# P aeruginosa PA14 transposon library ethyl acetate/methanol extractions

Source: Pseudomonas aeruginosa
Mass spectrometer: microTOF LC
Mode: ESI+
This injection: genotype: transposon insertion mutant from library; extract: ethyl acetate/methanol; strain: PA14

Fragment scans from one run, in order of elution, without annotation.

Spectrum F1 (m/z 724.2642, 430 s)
- dominant [above 70% of base peak]: 683.235
- major [30-70%]: 684.239; 685.231
- minor [10-30%]: 667.199
- trace [below 10%]: 338.343; 416.110; 629.172; 668.218; 669.208; 686.246

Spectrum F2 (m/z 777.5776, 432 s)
- dominant [above 70% of base peak]: 777.573
- trace [below 10%]: 89.062; 177.109; 286.181; 288.194; 394.265; 413.284; 635.704; 655.005; 713.311

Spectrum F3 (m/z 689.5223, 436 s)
- dominant [above 70% of base peak]: 689.520
- minor [10-30%]: 260.165; 288.192
- trace [below 10%]: 177.113; 261.159; 299.216; 329.183; 339.309; 433.347; 687.435

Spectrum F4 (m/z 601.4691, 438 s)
- dominant [above 70% of base peak]: 601.465
- minor [10-30%]: 598.397
- trace [below 10%]: 170.092; 211.203; 260.161; 261.159; 262.211; 270.229; 317.106; 422.338

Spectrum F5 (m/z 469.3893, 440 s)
- dominant [above 70% of base peak]: 469.383
- minor [10-30%]: 172.115
- trace [below 10%]: 116.052; 128.143; 163.149; 173.108; 268.058; 286.040; 312.089; 370.290

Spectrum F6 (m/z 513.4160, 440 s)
- dominant [above 70% of base peak]: 513.412
- minor [10-30%]: 172.115; 510.349
- trace [below 10%]: 112.120; 255.250; 286.175; 510.881; 511.241; 511.406; 511.832

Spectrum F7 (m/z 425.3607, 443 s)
- dominant [above 70% of base peak]: 423.325
- minor [10-30%]: 407.294
- trace [below 10%]: 391.257; 408.287

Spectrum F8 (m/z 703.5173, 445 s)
- dominant [above 70% of base peak]: 703.509
- minor [10-30%]: 286.181; 322.165; 462.267; 479.256; 481.255; 591.398; 592.393
- trace [below 10%]: 206.138; 700.462

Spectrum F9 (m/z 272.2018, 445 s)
- dominant [above 70% of base peak]: 272.201
- major [30-70%]: 159.068; 184.076; 185.080; 270.184
- minor [10-30%]: 172.071; 213.133
- trace [below 10%]: 158.059; 186.085; 198.092

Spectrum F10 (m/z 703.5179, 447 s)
- dominant [above 70% of base peak]: 703.512
- minor [10-30%]: 479.260; 591.388; 592.380
- trace [below 10%]: 221.203; 273.087; 366.376; 434.304; 441.306; 593.374

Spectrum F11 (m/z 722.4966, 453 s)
- dominant [above 70% of base peak]: 495.262; 607.390
- major [30-70%]: 439.194; 551.328; 608.381; 663.456; 685.426
- minor [10-30%]: 496.270; 552.338; 664.450

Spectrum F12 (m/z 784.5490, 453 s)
- dominant [above 70% of base peak]: 122.097
- minor [10-30%]: 124.093; 495.258
- trace [below 10%]: 123.104; 439.195; 551.327

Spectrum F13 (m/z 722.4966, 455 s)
- dominant [above 70% of base peak]: 495.265; 551.330; 607.391
- major [30-70%]: 439.198; 440.209; 496.265; 552.330; 608.400; 663.454; 685.435

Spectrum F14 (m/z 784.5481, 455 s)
- dominant [above 70% of base peak]: 122.098
- minor [10-30%]: 123.099; 124.088

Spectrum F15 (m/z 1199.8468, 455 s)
- dominant [above 70% of base peak]: 537.396
- minor [10-30%]: 538.398; 685.439
- trace [below 10%]: 539.398; 686.443

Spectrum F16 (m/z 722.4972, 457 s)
- dominant [above 70% of base peak]: 685.437
- major [30-70%]: 495.264
- minor [10-30%]: 383.140; 439.204; 496.267; 551.330; 607.393; 686.436
- trace [below 10%]: 663.461; 664.465

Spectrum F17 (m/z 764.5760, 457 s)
- dominant [above 70% of base peak]: 102.128
- minor [10-30%]: 440.208; 551.325; 725.391; 761.597
- trace [below 10%]: 103.142; 496.250; 609.385; 709.333; 726.369

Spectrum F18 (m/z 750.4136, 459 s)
- dominant [above 70% of base peak]: 709.385
- major [30-70%]: 693.367; 710.380; 711.380
- minor [10-30%]: 88.115; 694.375
- trace [below 10%]: 173.006; 261.160; 447.136; 685.432

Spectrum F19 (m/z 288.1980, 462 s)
- dominant [above 70% of base peak]: 288.196
- major [30-70%]: 175.064; 186.054; 286.181
- minor [10-30%]: 146.057; 147.072; 159.072; 176.063; 188.072; 201.082

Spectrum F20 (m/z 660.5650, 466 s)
- dominant [above 70% of base peak]: 130.160
- minor [10-30%]: 74.930; 122.098
- trace [below 10%]: 140.068; 270.177; 313.180; 315.168; 383.140; 460.223; 495.261

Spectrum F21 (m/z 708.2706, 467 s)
- dominant [above 70% of base peak]: 667.236
- major [30-70%]: 668.245; 669.233
- minor [10-30%]: 383.083; 417.123; 651.200; 653.196
- trace [below 10%]: 317.031; 433.121; 670.236

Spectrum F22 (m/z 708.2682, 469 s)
- dominant [above 70% of base peak]: 667.238
- major [30-70%]: 669.232
- minor [10-30%]: 417.113; 433.128; 651.201; 668.245; 670.232
- trace [below 10%]: 334.034; 383.093; 653.204

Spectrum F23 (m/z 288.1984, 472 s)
- dominant [above 70% of base peak]: 175.060; 186.054; 286.180
- major [30-70%]: 188.068
- minor [10-30%]: 134.076; 147.065; 198.095; 200.061; 212.110; 228.099

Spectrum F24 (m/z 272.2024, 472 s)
- dominant [above 70% of base peak]: 272.201
- minor [10-30%]: 159.065; 175.069; 184.075; 186.085; 270.183
- trace [below 10%]: 161.078; 183.065; 185.080; 191.799

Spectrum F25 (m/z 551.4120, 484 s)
- dominant [above 70% of base peak]: 551.413
- minor [10-30%]: 108.081; 286.187; 296.325; 298.352; 336.183; 339.287; 481.258; 548.290; 549.411

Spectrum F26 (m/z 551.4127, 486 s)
- dominant [above 70% of base peak]: 551.416
- minor [10-30%]: 197.188; 198.093; 259.115; 297.335; 298.350; 313.181; 334.129; 508.366; 549.821
